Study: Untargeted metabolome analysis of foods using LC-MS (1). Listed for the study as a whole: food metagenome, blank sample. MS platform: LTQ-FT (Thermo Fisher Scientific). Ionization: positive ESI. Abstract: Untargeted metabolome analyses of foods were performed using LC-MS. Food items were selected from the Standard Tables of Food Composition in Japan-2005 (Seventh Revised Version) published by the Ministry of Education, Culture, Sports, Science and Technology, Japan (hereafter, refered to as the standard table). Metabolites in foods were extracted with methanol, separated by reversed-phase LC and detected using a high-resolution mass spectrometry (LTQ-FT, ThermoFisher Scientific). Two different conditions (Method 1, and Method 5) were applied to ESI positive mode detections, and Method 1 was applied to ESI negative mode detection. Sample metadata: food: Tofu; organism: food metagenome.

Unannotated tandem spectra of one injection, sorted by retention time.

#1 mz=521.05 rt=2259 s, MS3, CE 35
- tall [over 30%]: 485.4175; 472.5244
- medium [10 to 30%]: 512.6392; 511.8419; 476.4528; 454.9808; 415.0499
- short [up to 10%]: 477.4277; 473.5405; 467.4754; 464.0593; 452.2943; 436.8406; 424.2126; 415.7535

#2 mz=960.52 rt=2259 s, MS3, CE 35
- tall [over 30%]: 943.6042; 732.5928
- medium [10 to 30%]: 942.4929; 747.7127; 455.9559
- short [up to 10%]: 869.5793; 801.6712; 740.1686; 702.3502; 700.0224; 682.6332; 526.3195; 358.4847; 357.5970; 274.5086

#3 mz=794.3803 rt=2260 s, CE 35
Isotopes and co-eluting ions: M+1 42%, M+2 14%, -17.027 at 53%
- tall [over 30%]: 776.6394; 773.8840; 772.4662; 747.4213; 744.4203; 730.6631; 673.0828; 631.8558; 580.0360
- medium [10 to 30%]: 775.8096; 765.5745; 665.3204; 600.6018; 512.8773; 477.2433; 383.8394; 341.3134; 288.0427

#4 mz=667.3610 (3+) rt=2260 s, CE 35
- tall [over 30%]: 521.0503
- medium [10 to 30%]: 1982.8997; 960.4891; 886.8501; 591.7194
- short [up to 10%]: 1998.2582; 1954.6400; 1041.5732; 1040.5916; 961.5368; 944.6231; 943.6246; 887.7183; 732.4724; 700.7399; 627.0641; 570.6147; 521.9637

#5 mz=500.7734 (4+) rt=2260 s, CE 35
- tall [over 30%]: 591.6491; 521.0622
- medium [10 to 30%]: 1983.1742; 570.5815; 480.7560; 347.6741
- short [up to 10%]: 1966.4391; 1944.3605; 1932.0520; 861.4731; 832.3679; 588.2904; 521.9876; 481.3617; 472.5187; 466.7534; 431.2123; 417.2922

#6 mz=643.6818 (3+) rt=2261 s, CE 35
- tall [over 30%]: 485.5051
- medium [10 to 30%]: 969.4935; 961.4541; 960.4326; 851.3528
- short [up to 10%]: 970.6551; 943.5796; 873.5443; 872.5435; 852.1395; 732.4649; 665.2398; 605.7623; 568.1968; 535.2335; 520.9995; 486.4381; 436.9704

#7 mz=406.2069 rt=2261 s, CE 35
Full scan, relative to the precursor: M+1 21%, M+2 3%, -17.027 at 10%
- tall [over 30%]: 228.0791; 227.1929
- short [up to 10%]: 390.3672; 380.1066; 371.1172; 364.2684; 363.2264; 339.0201; 319.1245; 289.2575; 209.1290; 192.0709

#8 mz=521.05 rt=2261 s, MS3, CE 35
- tall [over 30%]: 472.5571; 415.0882
- medium [10 to 30%]: 512.4103; 485.4514; 424.0153
- short [up to 10%]: 486.2485; 477.3398; 476.4499; 473.5148; 468.2670; 467.3484; 463.1428; 455.7449; 454.8882; 452.4139; 436.8958; 415.9095; 380.1538

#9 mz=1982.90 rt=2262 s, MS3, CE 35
- tall [over 30%]: 1979.7712; 1978.5173; 1964.4404; 1938.5491; 1848.7620
- medium [10 to 30%]: 1949.3870; 1922.7776; 1900.1929; 1896.3723; 1842.4102; 1838.2058
- short [up to 10%]: 1971.7959; 1962.0139; 1947.0078; 1920.6218; 1883.1536; 1868.8208; 1850.6663

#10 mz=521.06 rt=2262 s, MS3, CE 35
- tall [over 30%]: 512.0796; 485.4482; 473.1025; 472.3063; 415.0835
- medium [10 to 30%]: 477.4972; 476.5104
- short [up to 10%]: 502.7542; 490.9774; 468.0287; 467.4241; 463.3655; 454.8351; 452.3528; 423.9662; 415.7417; 406.5512; 379.7407

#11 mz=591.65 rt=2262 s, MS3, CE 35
- tall [over 30%]: 570.5286; 521.0704
- medium [10 to 30%]: 562.6292; 510.2963
- short [up to 10%]: 571.4481; 559.3662; 521.8709; 512.6273; 512.0085; 504.9101; 473.3367; 401.4492; 351.8148

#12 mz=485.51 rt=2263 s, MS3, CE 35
- tall [over 30%]: 476.5992; 436.9610
- medium [10 to 30%]: 380.4068; 379.5788
- short [up to 10%]: 468.5097; 467.7339; 459.2680; 452.3144; 441.9815; 437.8300; 428.2733; 419.3318; 388.3588; 370.8523; 323.2344; 195.1062; 175.1618

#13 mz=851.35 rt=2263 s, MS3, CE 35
- tall [over 30%]: 733.6163; 732.4040
- medium [10 to 30%]: 834.7167; 633.5427
- short [up to 10%]: 830.2610; 821.6087; 803.6820; 795.7358; 794.9491; 647.4872; 605.5688; 564.2383; 521.3044; 514.5479; 489.4722; 488.8366; 470.7909; 373.4384

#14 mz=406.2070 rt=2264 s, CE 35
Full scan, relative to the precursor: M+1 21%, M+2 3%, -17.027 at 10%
- tall [over 30%]: 388.8293; 227.0239
- short [up to 10%]: 387.8556; 209.0654

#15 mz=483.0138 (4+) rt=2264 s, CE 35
- tall [over 30%]: 567.9772; 535.0703; 436.9382
- medium [10 to 30%]: 588.2510; 472.4510; 431.2967; 324.0152
- short [up to 10%]: 1892.3314; 861.5652; 844.4111; 832.3135; 795.5227; 647.4837; 606.0869; 467.0877; 417.2287; 379.3687; 373.3690

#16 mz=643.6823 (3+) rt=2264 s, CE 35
- tall [over 30%]: 485.5302
- medium [10 to 30%]: 969.6215; 961.5496; 960.4755; 851.7957; 851.0566
- short [up to 10%]: 1922.9152; 970.6680; 943.6353; 872.5315; 861.4255; 733.5880; 732.5287; 664.8900; 567.7884; 534.9764; 486.4195; 436.9854

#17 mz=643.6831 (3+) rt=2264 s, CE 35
- tall [over 30%]: 485.5422
- medium [10 to 30%]: 969.6141; 960.5169; 851.8998; 851.0715; 732.5374
- short [up to 10%]: 1890.0704; 1871.2467; 970.6885; 961.5618; 872.6077; 861.4265; 733.5513; 665.1551; 605.9581; 568.0380; 486.4977; 436.8255

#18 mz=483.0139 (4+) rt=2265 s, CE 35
- tall [over 30%]: 567.9030; 535.0807; 436.8284
- medium [10 to 30%]: 472.1944; 466.8786; 431.2537; 417.3216; 324.0140
- short [up to 10%]: 872.6951; 861.5083; 832.4444; 795.5134; 647.4175; 588.3985; 473.0321; 437.4525; 379.6251; 373.3064

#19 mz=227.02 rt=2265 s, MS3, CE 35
- tall [over 30%]: 209.0607; 191.1479
- short [up to 10%]: 162.8015; 142.8755; 84.9647

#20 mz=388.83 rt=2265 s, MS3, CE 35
- tall [over 30%]: 385.3398; 371.3879; 356.2993; 239.1842; 120.0802

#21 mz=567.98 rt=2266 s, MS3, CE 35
- tall [over 30%]: 485.4749
- medium [10 to 30%]: 538.8820; 535.1029; 486.5528
- short [up to 10%]: 520.3987; 502.3987; 487.3397; 476.9401; 436.8931; 429.8260; 401.7078; 373.3578; 365.7131; 360.2859; 352.9805; 324.4688; 245.0676; 217.1672

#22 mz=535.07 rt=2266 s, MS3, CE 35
- tall [over 30%]: 486.0851; 485.3499
- medium [10 to 30%]: 525.9932; 437.1068; 197.1008
- short [up to 10%]: 527.0790; 517.3229; 486.8668; 293.8638

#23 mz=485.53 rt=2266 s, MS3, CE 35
- tall [over 30%]: 436.9673
- medium [10 to 30%]: 476.5384; 379.5554
- short [up to 10%]: 477.3649; 467.4040; 452.2393; 437.9031; 419.4662; 388.9414; 380.3154; 370.9469; 175.1326

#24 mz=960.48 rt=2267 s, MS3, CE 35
- tall [over 30%]: 732.4899
- medium [10 to 30%]: 943.5584; 942.7004; 926.6080
- short [up to 10%]: 932.6246; 908.6342; 846.7624; 844.5334; 815.6204; 806.6902; 787.6997; 700.2495; 633.7203; 588.2406; 488.3762; 473.4921; 472.1411; 470.5307

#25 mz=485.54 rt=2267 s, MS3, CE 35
- tall [over 30%]: 436.9354
- medium [10 to 30%]: 476.6248; 419.3860; 379.6153
- short [up to 10%]: 477.5877; 467.6818; 459.3043; 455.4428; 452.1934; 441.9630; 438.2228; 433.4203; 428.1241; 388.4811; 380.3559; 370.2995; 175.1112

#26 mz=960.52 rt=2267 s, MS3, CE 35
- tall [over 30%]: 943.4824; 732.4683
- medium [10 to 30%]: 942.6665; 846.5776; 813.5361
- short [up to 10%]: 926.5516; 916.0114; 884.6746; 815.4939; 787.3550; 784.5330; 747.4769; 731.2343; 714.6711; 616.6633; 571.2750; 445.3349; 443.7603

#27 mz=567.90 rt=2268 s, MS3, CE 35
- tall [over 30%]: 485.5088
- medium [10 to 30%]: 534.8746; 486.5892
- short [up to 10%]: 539.0881; 535.6624; 528.8952; 520.4484; 502.3626; 488.6494; 415.7584; 401.9119; 388.4372; 373.3517; 352.7675; 245.1234; 217.0818

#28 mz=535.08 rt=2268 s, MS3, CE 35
- tall [over 30%]: 485.5690; 436.9938
- medium [10 to 30%]: 525.9341
- short [up to 10%]: 526.8549; 518.2995; 487.3994; 476.5630; 456.2154; 197.2534; 168.8765

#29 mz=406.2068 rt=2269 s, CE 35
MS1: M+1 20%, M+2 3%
- tall [over 30%]: 388.8029; 227.0051
- short [up to 10%]: 387.8542; 209.0919

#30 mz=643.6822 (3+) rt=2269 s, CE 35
- tall [over 30%]: 851.3408; 485.5353
- medium [10 to 30%]: 969.5983; 961.5469; 960.4995
- short [up to 10%]: 1819.1653; 970.7392; 943.4781; 872.6116; 852.1203; 732.5068; 665.2404; 632.4702; 605.9814; 600.3409; 567.9340; 535.0538; 486.4252

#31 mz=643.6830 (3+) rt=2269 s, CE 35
- tall [over 30%]: 485.5045
- medium [10 to 30%]: 969.5502; 960.5285; 851.6806; 851.0604; 567.8683
- short [up to 10%]: 1878.7030; 970.7050; 961.5166; 943.6185; 873.7344; 872.6088; 861.5894; 733.5241; 732.4935; 665.2158; 534.8318; 486.5374

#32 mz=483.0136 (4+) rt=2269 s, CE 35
- tall [over 30%]: 568.0258; 535.0728; 436.8435
- medium [10 to 30%]: 1858.5299; 588.3091; 472.8172; 472.1860; 437.4620; 431.4841; 417.5072; 324.0833
- short [up to 10%]: 861.4446; 832.3651; 795.4490; 647.5302; 467.0495; 379.6725; 373.2953

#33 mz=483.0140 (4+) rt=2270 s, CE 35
- tall [over 30%]: 567.9259; 535.0672; 436.9780
- medium [10 to 30%]: 1900.2732; 832.5093; 647.4759; 588.2800; 472.2256; 467.0233; 431.2022; 323.9807
- short [up to 10%]: 861.4271; 844.4116; 795.4570; 468.0660; 417.2704; 379.6925; 373.2658

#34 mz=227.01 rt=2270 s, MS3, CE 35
- tall [over 30%]: 209.0577
- medium [10 to 30%]: 191.1138
- short [up to 10%]: 167.1384; 162.9345; 84.9051

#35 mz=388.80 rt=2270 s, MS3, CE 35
- tall [over 30%]: 238.9818

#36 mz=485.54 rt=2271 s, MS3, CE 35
- tall [over 30%]: 436.9577
- medium [10 to 30%]: 476.5331; 379.6358
- short [up to 10%]: 468.7383; 467.5737; 452.2091; 442.0702; 438.0218; 427.8241; 419.9115; 388.5534; 380.3776; 305.3732; 175.1098

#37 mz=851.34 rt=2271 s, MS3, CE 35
- tall [over 30%]: 733.3385; 732.4708
- medium [10 to 30%]: 842.1576; 796.7416; 615.5875
- short [up to 10%]: 829.6943; 802.7028; 795.7444; 715.4802; 636.5253; 634.6136; 617.6905; 488.6000; 433.6213; 415.3120; 361.4745

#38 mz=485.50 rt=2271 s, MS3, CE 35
- tall [over 30%]: 476.6568; 436.8564
- medium [10 to 30%]: 467.5367; 437.5164; 379.5866
- short [up to 10%]: 477.4088; 459.2123; 453.0145; 452.1695; 441.9480; 428.4212; 427.5183; 419.7489; 388.7310; 380.6630; 323.1938; 175.0662

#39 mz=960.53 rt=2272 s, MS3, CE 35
- tall [over 30%]: 732.4417
- medium [10 to 30%]: 943.6431; 942.4577; 925.6448; 813.4283; 584.5430
- short [up to 10%]: 926.4553; 915.4310; 908.2421; 861.4469; 846.5142; 845.6767; 770.4031; 748.3663; 685.2017; 617.7358; 585.2319; 473.2883

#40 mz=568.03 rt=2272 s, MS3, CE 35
- tall [over 30%]: 485.4983
- medium [10 to 30%]: 538.9199; 535.0476; 486.4409; 476.9332
- short [up to 10%]: 520.5687; 518.5410; 504.7874; 488.3846; 463.7682; 460.4430; 455.2297; 437.3661; 436.7346; 373.1016; 352.6958; 261.0868; 245.2164

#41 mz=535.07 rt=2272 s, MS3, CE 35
- tall [over 30%]: 485.4839; 437.1179
- short [up to 10%]: 526.2507; 452.1535; 438.1437; 407.0233; 389.0094

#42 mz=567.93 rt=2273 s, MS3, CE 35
- tall [over 30%]: 485.4894
- medium [10 to 30%]: 538.9760; 535.1299; 486.5233
- short [up to 10%]: 535.7504; 528.0992; 520.4385; 502.4048; 476.4529; 463.9634; 436.9338; 414.2079; 373.8168; 373.1742; 245.0535

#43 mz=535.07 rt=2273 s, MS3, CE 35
- tall [over 30%]: 485.4741; 436.9970
- medium [10 to 30%]: 526.2249; 454.5880
- short [up to 10%]: 523.3295

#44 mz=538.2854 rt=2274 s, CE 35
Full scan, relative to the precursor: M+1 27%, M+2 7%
- tall [over 30%]: 520.4828; 226.8326; 209.0816
- medium [10 to 30%]: 521.1883; 502.7626
- short [up to 10%]: 529.6589; 516.3086; 503.4351; 499.8292; 487.3818; 473.2383; 456.9234; 435.0580; 389.0269; 370.9857; 358.8025; 355.2070; 341.0005

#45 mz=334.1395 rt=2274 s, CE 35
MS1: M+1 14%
- tall [over 30%]: 204.9825; 188.0745
- short [up to 10%]: 317.2531; 316.1494

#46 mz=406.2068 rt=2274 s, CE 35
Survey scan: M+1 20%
- tall [over 30%]: 388.7722; 227.0630
- short [up to 10%]: 398.2070; 397.4247; 387.7661; 271.2372; 213.1870; 209.2264; 190.9664

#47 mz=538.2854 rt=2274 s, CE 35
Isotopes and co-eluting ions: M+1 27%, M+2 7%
- tall [over 30%]: 530.3275; 521.1755; 210.1685
- medium [10 to 30%]: 532.0197; 522.2676; 519.6904; 507.0770; 448.7838; 436.7890; 430.4051; 401.3511; 359.3442; 336.2290; 292.2278; 286.8268; 228.2547; 227.1654; 209.0772

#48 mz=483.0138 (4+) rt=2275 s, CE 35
- tall [over 30%]: 567.9141; 535.0684; 436.9357
- medium [10 to 30%]: 832.4301; 588.3085; 472.2630; 431.4048; 417.2313; 324.0684
- short [up to 10%]: 861.5903; 815.4617; 647.5613; 605.8607; 472.9890; 467.6537; 466.7731; 463.7642; 373.2968

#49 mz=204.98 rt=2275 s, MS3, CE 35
- tall [over 30%]: 188.0120

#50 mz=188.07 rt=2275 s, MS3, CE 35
- tall [over 30%]: 146.0599
- medium [10 to 30%]: 144.0193
- short [up to 10%]: 170.0563

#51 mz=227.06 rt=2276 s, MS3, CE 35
- tall [over 30%]: 209.1602
- medium [10 to 30%]: 191.1022

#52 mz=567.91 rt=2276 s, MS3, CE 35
- tall [over 30%]: 535.2609; 486.1653; 485.3619
- medium [10 to 30%]: 538.8613; 520.5634; 488.3531; 444.6363
- short [up to 10%]: 476.7388; 463.9088; 437.3478; 379.1485; 373.5428; 367.2889; 286.3069; 245.1205; 242.2068; 241.1351; 196.9778

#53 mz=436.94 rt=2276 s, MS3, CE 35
- tall [over 30%]: 428.3929; 226.0300
- medium [10 to 30%]: 419.7072; 393.6500; 388.4843; 175.1720
- short [up to 10%]: 240.7246; 198.1826; 158.1230; 114.6957

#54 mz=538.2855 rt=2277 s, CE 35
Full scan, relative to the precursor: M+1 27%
- tall [over 30%]: 227.0226; 209.1099
- medium [10 to 30%]: 388.9370; 358.8450
- short [up to 10%]: 528.3618; 521.1117; 520.3397; 518.2630; 515.4283; 469.9839; 464.0344; 461.4271; 448.4484; 376.4124; 341.2402; 294.8387; 225.9287; 191.1933

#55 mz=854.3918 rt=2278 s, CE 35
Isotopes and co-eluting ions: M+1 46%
- tall [over 30%]: 725.1451
- medium [10 to 30%]: 765.3381
- short [up to 10%]: 843.4833; 842.6867; 836.3287; 834.6602; 777.7155; 768.2250; 764.7017; 747.4268; 723.5035; 721.2324; 715.6020; 681.2191; 639.1625; 628.1235; 317.1371; 271.1374

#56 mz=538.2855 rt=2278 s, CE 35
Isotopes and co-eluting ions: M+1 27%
- tall [over 30%]: 530.6843; 521.2625; 440.3951; 423.9263; 407.4698; 228.1872; 227.0270; 210.0885; 209.0404
- medium [10 to 30%]: 522.5327; 495.0780; 474.8670; 389.9229; 377.3367; 357.2277; 304.6660; 279.0390; 170.0808

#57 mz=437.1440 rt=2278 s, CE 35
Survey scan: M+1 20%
- tall [over 30%]: 419.1674; 383.0635; 317.0243
- medium [10 to 30%]: 401.0993; 371.0852; 341.1146; 323.1494; 299.1310
- short [up to 10%]: 391.1920; 365.1776; 355.1952; 353.0865; 347.1168; 307.2752; 281.1227; 275.0196

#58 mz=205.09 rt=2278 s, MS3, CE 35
- tall [over 30%]: 188.0082

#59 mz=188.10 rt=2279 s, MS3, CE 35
- tall [over 30%]: 146.0347
- medium [10 to 30%]: 144.0940
- short [up to 10%]: 170.0924

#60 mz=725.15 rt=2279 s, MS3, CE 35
- tall [over 30%]: 708.2119; 681.5996; 680.9366; 639.3337; 590.1201; 477.2293; 317.0212
- medium [10 to 30%]: 611.2650; 607.9360; 565.1359; 549.7533; 319.3319
- short [up to 10%]: 707.2401; 704.4594; 663.8460; 521.3230; 354.5132

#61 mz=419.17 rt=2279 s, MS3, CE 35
- tall [over 30%]: 401.1844; 383.0692; 365.1365; 341.1474; 323.0592
- medium [10 to 30%]: 371.0862; 353.0121; 299.0392; 281.0753
- short [up to 10%]: 373.1877; 355.1793; 347.0729; 337.2582; 305.0023; 294.9849; 271.3732; 253.3721; 237.0204

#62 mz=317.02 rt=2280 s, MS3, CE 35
- tall [over 30%]: 299.0931; 281.1134
- medium [10 to 30%]: 253.0045
- short [up to 10%]: 271.2119

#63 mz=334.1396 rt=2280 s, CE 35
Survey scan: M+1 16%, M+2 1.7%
- tall [over 30%]: 205.0221; 188.0893
- short [up to 10%]: 317.2265; 316.2422; 270.9740

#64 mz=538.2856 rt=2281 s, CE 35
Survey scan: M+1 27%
- tall [over 30%]: 227.0370; 209.0739
- medium [10 to 30%]: 521.0640; 520.4532; 388.7958; 358.3773
- short [up to 10%]: 530.0698; 528.9442; 526.1725; 505.3771; 498.1283; 465.6958; 464.6938; 456.2258; 376.6522; 370.3583; 359.0533; 172.9082

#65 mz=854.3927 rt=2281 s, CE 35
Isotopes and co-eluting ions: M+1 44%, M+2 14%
- tall [over 30%]: 725.2092
- medium [10 to 30%]: 828.0029
- short [up to 10%]: 844.3877; 842.2785; 841.4747; 792.5087; 788.5464; 778.8603; 777.3994; 765.2214; 759.0504; 746.1983; 715.5538; 691.7047; 681.1400; 608.0205; 494.2947; 317.0513

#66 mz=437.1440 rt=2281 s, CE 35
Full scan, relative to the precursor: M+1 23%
- tall [over 30%]: 419.0672; 383.0956; 317.1049
- medium [10 to 30%]: 401.2233; 371.1855; 365.1096; 341.0840; 323.1932; 299.1486
- short [up to 10%]: 391.0213; 353.2098; 307.2376; 281.1515; 275.1829; 271.1783

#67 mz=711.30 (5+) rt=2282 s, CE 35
- tall [over 30%]: 856.3521
- medium [10 to 30%]: 851.9161; 837.7507; 685.3025
- short [up to 10%]: 870.4621; 867.2013; 864.9772; 863.8687; 857.2183; 835.3281; 823.9462; 817.7343; 810.1043; 698.8190; 696.4293; 692.7508; 687.3906; 679.6661

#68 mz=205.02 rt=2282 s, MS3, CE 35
- tall [over 30%]: 188.0045

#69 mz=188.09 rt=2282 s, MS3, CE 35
- tall [over 30%]: 146.0467
- medium [10 to 30%]: 144.0154
- short [up to 10%]: 169.9046

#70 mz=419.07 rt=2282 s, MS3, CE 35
- tall [over 30%]: 401.1710; 383.1243; 341.0476; 323.1451
- medium [10 to 30%]: 371.0137; 365.1025; 353.2224; 347.2176; 299.1468; 281.1078
- short [up to 10%]: 373.1334; 355.1861; 337.0076; 310.9869; 305.1389; 295.0989

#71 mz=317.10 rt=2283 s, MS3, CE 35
- tall [over 30%]: 299.0385; 281.0341
- short [up to 10%]: 271.1855; 205.0237

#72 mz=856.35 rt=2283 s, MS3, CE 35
- tall [over 30%]: 840.8070; 809.7668
- medium [10 to 30%]: 837.4811; 836.1769; 833.2072; 831.0406; 826.5914; 822.2086; 815.4738; 810.6168; 805.9924; 804.9993; 802.5854; 798.5767
- short [up to 10%]: 842.5438; 829.5962; 784.2576; 754.5624

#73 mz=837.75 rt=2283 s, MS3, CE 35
- tall [over 30%]: 822.3132; 818.4800; 812.7657; 761.7778; 752.0457; 737.5663; 736.2802
- medium [10 to 30%]: 821.7086; 791.2661
- short [up to 10%]: 609.8114; 493.6807

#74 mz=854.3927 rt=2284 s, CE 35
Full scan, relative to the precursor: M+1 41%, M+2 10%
- tall [over 30%]: 725.2371
- medium [10 to 30%]: 844.5212; 841.0703; 831.2344; 815.9756; 812.3157
- short [up to 10%]: 836.7833; 835.2393; 833.2932; 824.4575; 814.2175; 802.8194; 796.3459; 793.8884; 790.0472; 789.0987; 783.1952; 765.4139
